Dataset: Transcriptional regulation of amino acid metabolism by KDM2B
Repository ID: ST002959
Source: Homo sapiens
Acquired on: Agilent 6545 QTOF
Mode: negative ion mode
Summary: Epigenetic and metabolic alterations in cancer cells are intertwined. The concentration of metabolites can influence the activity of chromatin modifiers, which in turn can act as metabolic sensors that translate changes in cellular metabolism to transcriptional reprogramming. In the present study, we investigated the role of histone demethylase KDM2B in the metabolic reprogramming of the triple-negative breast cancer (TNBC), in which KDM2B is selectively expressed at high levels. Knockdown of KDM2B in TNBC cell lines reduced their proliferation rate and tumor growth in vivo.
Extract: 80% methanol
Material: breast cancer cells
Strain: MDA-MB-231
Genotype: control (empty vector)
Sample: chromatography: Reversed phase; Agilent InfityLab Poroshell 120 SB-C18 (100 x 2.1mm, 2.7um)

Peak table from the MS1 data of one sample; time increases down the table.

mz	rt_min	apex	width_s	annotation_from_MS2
238.0246	2.13	5.3e5	5
320.0621	2.14	3.5e7	5	C11H14NO10-
302.0519	2.14	3.7e6	6
240.0507	2.14	5.4e5	5
342.0443	2.15	2.6e6	6	C11H13NNaO10-
641.1312	2.15	5.3e5	4
260.0227	2.16	6.3e5	5
117.0178	2.18	1.3e7	4
218.0661	2.20	4.6e5	5
148.0061	2.21	5.8e5	5
246.0166	2.22	5.2e5	5
303.0833	2.24	4.1e6	5
521.9839	2.24	4.4e5	60
147.0285	2.24	4.3e5	8
197.8068	2.27	1.6e6	6
195.8100	2.27	1.3e6	6
320.0920	2.32	9.1e6	5
342.0743	2.32	6.4e5	5
773.1969	2.33	4.3e5	5
130.0496	2.35	7.4e6	4
88.0389	2.35	7.8e5	4
175.0407	2.35	4.3e5	45
245.1140	2.37	4.1e5	6
383.1143	2.42	5.6e6	4
419.0915	2.42	9.3e5	4	C14H20N6O5S [M+Cl]-
321.0488	2.42	7.2e5	5	C10H14N2O8P-
197.8069	2.44	8.4e5	6
195.8100	2.45	6.8e5	6
130.0858	2.51	2.2e6	6
231.1343	2.51	4.6e5	5
218.0662	2.53	3.2e6	4
200.0556	2.53	1.2e6	4
190.0710	2.57	8.7e5	5
161.0445	2.62	7.5e5	5
197.8069	2.69	1.8e6	9
195.8100	2.69	1.5e6	9
199.8042	2.69	9.0e5	9
378.0981	2.76	2.5e7	5
757.2018	2.76	8.9e5	4
400.0788	2.77	9.4e5	6
159.0093	2.78	4.8e5	141
177.0200	2.80	7.8e5	4
103.0386	2.83	5.7e5	6
176.9350	2.84	7.3e5	5
292.1403	2.86	8.8e5	17
320.0920	2.90	9.7e5	5
162.0217	2.92	5.0e5	5
267.0735	2.98	1.5e7	4
303.0503	2.98	1.9e6	4
535.1546	2.98	5.0e5	3	C20H23N8O10-
312.0947	2.98	4.7e5	4
282.0840	2.99	1.9e6	5
259.1299	3.01	5.8e5	5
664.1190	3.03	1.1e6	5
192.0328	3.07	3.8e6	5
360.0867	3.12	1.9e6	4
201.1234	3.13	4.8e5	4
202.0710	3.26	5.3e5	4	C8H12NO5-
200.0556	3.27	6.0e5	5
187.1080	3.27	4.0e5	4
197.8069	3.33	1.8e6	61
195.8100	3.33	1.5e6	61
102.9553	3.33	4.6e5	3
92.9265	3.33	4.0e5	3
131.0335	3.36	1.1e6	5
348.0874	3.36	9.5e5	4
115.0385	3.47	4.9e6	6
147.9672	3.58	1.2e6	5
462.0671	3.60	7.5e5	5	C14H18N5O11P [M-H]-
279.0981	3.65	4.6e5	4
235.9255	3.69	4.0e5	73
192.0328	3.69	1.3e6	5
174.9550	3.75	4.1e5	49
245.1141	3.79	6.1e5	4
378.0980	3.80	7.3e5	4
177.0200	3.81	8.6e5	141
145.0301	3.81	5.3e5	170
164.0704	3.83	1.1e7	5
232.0584	3.83	5.4e5	5
218.0303	3.83	4.7e5	4
219.0268	3.83	4.0e5	4
101.0037	3.84	5.0e5	182
489.1294	3.90	1.8e6	4
131.0335	4.05	5.4e5	5
217.1186	4.06	1.0e6	4
244.1298	4.10	1.2e6	4	C10H18N3O4-
432.1082	4.11	2.4e6	4
541.1610	4.12	9.1e5	4
326.1239	4.15	8.0e5	7
279.1346	4.15	4.4e5	4
276.1454	4.16	4.6e5	4
258.1458	4.21	4.0e5	4
245.1140	4.25	4.0e5	5	C10H17N2O5-
131.0335	4.26	4.9e5	6
489.1293	4.28	3.9e5	4
201.1234	4.31	2.8e6	4
235.1084	4.34	7.8e5	4
187.1080	4.38	5.6e5	5
231.1349	4.42	1.1e6	4
432.1081	4.42	6.4e5	4
235.9258	4.45	4.7e5	267
259.1296	4.51	2.9e6	4
197.8069	4.52	2.2e6	57
195.8100	4.52	1.7e6	65
378.9450	4.52	1.0e6	5
218.1029	4.54	7.7e7	4	C9H17NO5 [M-H]-
437.2139	4.54	1.2e7	3	C18H33N2O10-
91.0021	4.54	5.3e6	685
254.0796	4.54	4.7e6	5
286.0908	4.54	6.6e5	5
332.0957	4.54	6.2e5	4	C11H17F3NO7-
244.0991	4.54	6.1e5	4
146.0808	4.54	5.6e5	4
281.0990	4.54	5.4e5	4
316.0794	4.54	4.7e5	4
342.9673	4.54	4.2e5	5
245.1141	4.57	1.3e6	4
491.1826	4.66	7.0e5	4
231.0441	4.68	5.6e5	5
195.0308	4.78	8.8e5	226
176.0373	4.78	4.0e5	5
96.9680	4.80	6.0e5	45
251.1038	4.87	9.4e5	4
236.0921	4.89	6.7e5	4
278.1145	4.90	7.8e5	4
117.0542	4.98	8.6e5	5
203.0820	5.02	1.4e7	4
407.1719	5.02	2.7e6	3	C22H23N4O4-
249.0874	5.02	6.8e5	4	C12H13N2O4-
239.0590	5.02	5.7e5	4
271.0698	5.02	5.2e5	4	C12H12N2NaO4-
96.9585	5.03	5.7e5	4
145.0494	5.04	9.3e5	4
197.8069	5.10	1.0e6	34
195.8100	5.10	8.3e5	33
235.1084	5.15	8.9e5	4	C12H15N2O3-
181.0494	5.20	2.5e6	4
265.1193	5.25	9.1e5	4	C13H18N2O4 [M-H]-
293.1148	5.36	2.1e6	4
279.0982	5.36	6.6e5	4	Asp-Phe, C13H16N2O5 [M-H]-
190.0536	5.37	4.0e6	4
375.1706	5.51	7.0e5	4	C15H27N4O5S-
176.0377	5.58	1.7e6	5
261.1278	5.58	5.2e5	3
229.1554	5.59	1.9e6	4
342.0879	5.63	3.0e6	4
259.1301	5.63	6.1e5	4	C11H19N2O5-
332.0593	5.63	5.6e5	4
525.1658	5.78	5.1e5	4
129.0545	5.80	2.7e7	5
96.9585	5.83	5.8e5	400
259.1301	5.92	8.1e5	4
525.1657	6.00	6.8e5	5
178.0498	6.03	1.4e6	4
165.0180	6.19	6.7e5	5
252.0872	6.19	5.8e5	4	N-Lactoyl-tyrosine (N-Lac-Tyr), C12H15NO5 [M-H]-
129.0545	6.22	2.5e7	6
651.2928	6.24	5.7e5	3
261.1278	6.25	4.6e5	2
440.1331	6.32	1.7e6	4
407.1932	6.35	4.4e5	4	C19H27N4O6-
263.1397	6.41	1.4e6	4
268.0953	6.42	1.3e6	4
232.1188	6.43	4.7e6	5
278.1244	6.43	2.4e6	5	C11H20NO7-
146.0810	6.43	8.0e5	5
121.0280	6.49	5.5e5	7
390.1664	6.52	4.0e5	4
192.0656	6.69	2.6e6	5
188.0920	6.73	9.9e5	4
243.1711	6.75	7.0e5	4
159.0651	6.78	4.2e5	6
327.1345	6.81	8.4e5	4
455.0976	6.96	6.4e5	4	flavin mononucleotide, C17H21N4O9P [M-H]-
243.1711	7.14	4.1e6	5
165.0181	7.15	5.8e5	4
168.9882	7.28	1.5e6	8
212.9784	7.28	1.2e6	8	C4HF7O2 [M-H]-
241.1187	7.29	4.0e5	5
131.0701	7.49	4.0e5	5
392.1825	7.70	6.1e5	4	C19H26N3O6-
333.0920	7.78	4.6e6	4
289.1015	7.78	3.8e6	4
369.0685	7.79	4.2e5	4
405.2499	7.84	1.8e6	4
277.1558	7.92	3.2e6	4
392.1657	8.03	7.1e5	4
277.1558	8.05	9.1e5	4	C15H21N2O3-
209.0448	8.06	1.4e6	4	C10H9O5-
686.2814	8.07	6.8e5	4
682.7722	8.42	5.8e5	4
202.1077	8.46	2.0e6	5
173.0809	8.47	1.3e6	6
357.2149	8.55	7.1e5	4	C16H29N4O5-
171.0652	8.67	1.7e6	4	C8H11O4-
371.2300	8.72	1.1e6	4
236.0926	8.73	1.1e6	4
333.0919	8.83	5.0e5	5
121.0280	8.92	5.7e5	6
642.7847	9.01	4.7e5	5
442.2669	9.18	1.4e6	4
144.0653	9.23	7.8e5	5
379.0971	9.25	7.7e5	5	C17H19N2O6S-
640.1765	9.32	5.9e5	13
343.1390	9.40	6.2e5	4
364.1882	9.43	5.6e5	4
307.1125	9.55	8.6e6	6
351.1022	9.56	1.9e6	5
333.0919	9.84	4.7e5	5
187.0965	9.95	4.5e6	6
308.9982	9.98	4.3e5	120
353.0493	10.05	1.7e7	5
171.1014	10.12	4.0e5	8
454.1116	10.16	8.2e6	5
454.1116	10.43	4.6e5	5
298.9429	10.51	2.0e6	5
174.9550	10.60	8.0e5	647
214.1441	10.77	6.2e5	5
454.1116	10.77	6.0e5	4
264.9914	10.82	6.8e5	36
454.1117	10.95	1.6e7	5
476.0928	10.95	4.0e5	5
201.1125	11.07	6.4e5	5
365.1176	11.09	1.2e6	4
201.1126	11.24	1.7e6	5	Sebacic acid, C10H18O4 [M-H]-
723.4286	11.37	9.1e5	4
341.0041	11.45	4.4e5	100
373.0106	11.53	4.5e5	137
291.0069	11.80	5.0e5	22
228.1601	11.90	3.3e6	4
259.0006	11.99	4.0e5	14
256.9853	12.03	6.3e5	10
173.1171	12.18	4.9e5	5
215.1281	12.36	1.5e6	5
514.2849	12.50	8.7e5	5
357.0614	12.52	4.8e5	4
314.9884	12.53	7.4e5	8
251.1284	12.57	5.8e5	4	C14H19O4-
193.0859	12.59	1.3e6	5
251.0923	12.67	1.1e6	6
207.1019	12.67	8.5e5	6
881.5256	12.68	5.5e5	4
253.1447	12.76	5.4e5	4
391.0010	12.86	4.0e5	106
242.1760	12.89	3.8e7	5
278.1530	12.89	9.9e5	5
310.1635	12.89	7.3e5	5
881.5256	12.96	1.4e6	4
420.2516	13.19	4.0e7	5
374.2454	13.19	7.2e6	5
410.2223	13.19	3.2e6	5
795.5039	13.19	6.9e5	4
785.4750	13.19	5.3e5	4
229.1439	13.32	2.2e6	4
309.1711	13.65	8.9e5	4
293.1755	13.69	8.6e5	4
256.1919	13.75	4.0e5	4
315.1817	13.82	7.3e5	5	C16H27O6-
293.1755	13.82	6.6e5	5
224.0924	13.86	5.4e5	4
194.0816	13.96	8.3e5	4
243.1603	14.15	3.0e6	5
514.2849	14.22	6.5e5	5
405.0990	14.23	8.7e5	4
285.1259	14.32	5.7e5	7
270.2073	14.51	8.2e5	4
349.0720	14.58	9.9e6	4
395.0767	14.58	1.4e6	4
179.0091	14.72	4.6e5	4
327.1640	14.75	4.0e5	5
266.1037	14.79	4.2e5	4
481.1305	14.86	4.0e5	5
257.1759	14.87	7.3e5	4
347.0932	14.95	7.7e5	4
365.0665	14.95	4.4e5	5
387.2869	14.98	7.8e5	4
277.1809	15.12	7.3e5	4
425.1042	15.20	2.0e7	5
277.1919	15.29	9.4e6	4
323.1979	15.29	2.2e6	4
234.1862	15.29	1.0e6	4
313.1696	15.29	8.2e5	4
275.1654	15.31	9.4e5	4
221.1543	15.49	1.5e6	4
271.1915	15.49	6.9e5	4
423.1242	15.53	7.5e5	4
363.0882	15.64	4.3e5	4
305.1868	15.69	1.9e6	4
501.1353	15.69	7.0e5	6
351.1926	15.69	5.1e5	4
250.1450	15.96	4.9e5	4
269.2125	15.99	5.7e5	5
285.2069	16.05	4.8e5	4
265.1479	16.13	9.3e6	6
271.2276	16.15	8.2e5	7
276.1606	16.21	4.4e5	4
243.1962	16.40	4.7e5	4
190.9277	16.41	1.8e6	329
297.1529	16.42	1.7e6	15
269.2125	16.51	4.4e5	4	C16H29O3-
309.1737	16.68	9.7e5	6
269.2125	16.75	4.3e5	4
377.2001	16.76	5.2e5	4
279.1634	16.86	4.9e5	6
257.2120	16.91	4.9e5	4
353.2003	16.98	4.5e5	5
297.2431	16.99	5.0e5	7
299.2593	17.01	5.3e5	10
269.2125	17.02	9.5e5	4
311.1685	17.13	3.5e6	18
271.2275	17.36	2.4e6	4	C16H31O3-
293.1791	17.57	2.3e6	8
271.2275	17.65	1.2e6	5
162.8379	17.76	4.2e5	218
325.1846	17.79	2.8e6	13
285.2435	17.79	4.1e5	4	C17H33O3-
581.5275	17.86	5.1e5	24
297.2429	17.91	5.4e5	4
535.3864	18.03	1.6e6	68
549.4006	18.03	5.7e5	58
457.3715	18.04	9.0e5	48
609.5567	18.14	5.4e5	29
299.2594	18.24	1.8e6	4
283.2639	18.29	4.8e5	8
339.2001	18.53	6.0e5	13
177.0181	18.54	4.1e5	338
246.0623	18.61	5.9e5	38
190.0375	18.61	4.8e5	38
233.0428	18.62	1.9e6	44
191.0336	18.62	6.2e5	40
290.0695	18.62	4.4e5	39
277.0496	18.67	1.3e6	45
275.0575	18.67	1.2e6	44
234.0448	18.67	8.8e5	41
235.0406	18.67	8.4e5	41
320.0607	18.67	6.5e5	40
119.0315	18.67	5.6e5	48
188.0388	18.67	4.0e5	36
249.0204	18.68	1.6e6	34
248.0244	18.68	1.6e6	34
150.0251	18.68	4.9e5	46
160.8408	18.68	4.2e5	229
151.0214	18.70	1.0e6	47
131.0122	18.70	5.7e5	42
232.0465	18.71	2.3e6	45
276.0537	18.71	1.8e6	47
159.0074	18.71	1.3e6	40
231.0499	18.71	1.2e6	46
158.0108	18.71	9.8e5	38
174.0231	18.71	6.7e5	42
189.0351	18.71	4.2e5	37
205.0132	18.72	7.9e6	40
204.0166	18.72	5.6e6	40
218.0308	18.72	5.2e6	46
219.0274	18.72	4.6e6	45
105.0157	18.72	2.3e6	47
203.0203	18.72	1.4e6	39
104.0193	18.72	1.1e6	46
236.0411	18.72	4.3e5	37
130.0159	18.72	4.0e5	42
247.0279	18.73	6.1e5	27
174.9550	18.74	1.8e6	62
319.0638	18.75	4.9e5	40
261.0418	18.78	2.5e6	49
217.0343	18.78	2.3e6	48
262.0378	18.80	4.2e6	49
263.0343	18.81	2.9e6	49
260.0455	18.81	7.7e5	49
216.0378	18.82	5.5e5	47
179.0136	18.82	4.3e5	37
146.9374	18.83	9.0e5	326
306.0445	18.84	1.2e6	49
305.0486	18.84	9.1e5	49
304.0524	18.84	4.0e5	48
307.0409	18.86	7.5e5	48
96.9585	19.75	2.6e6	64
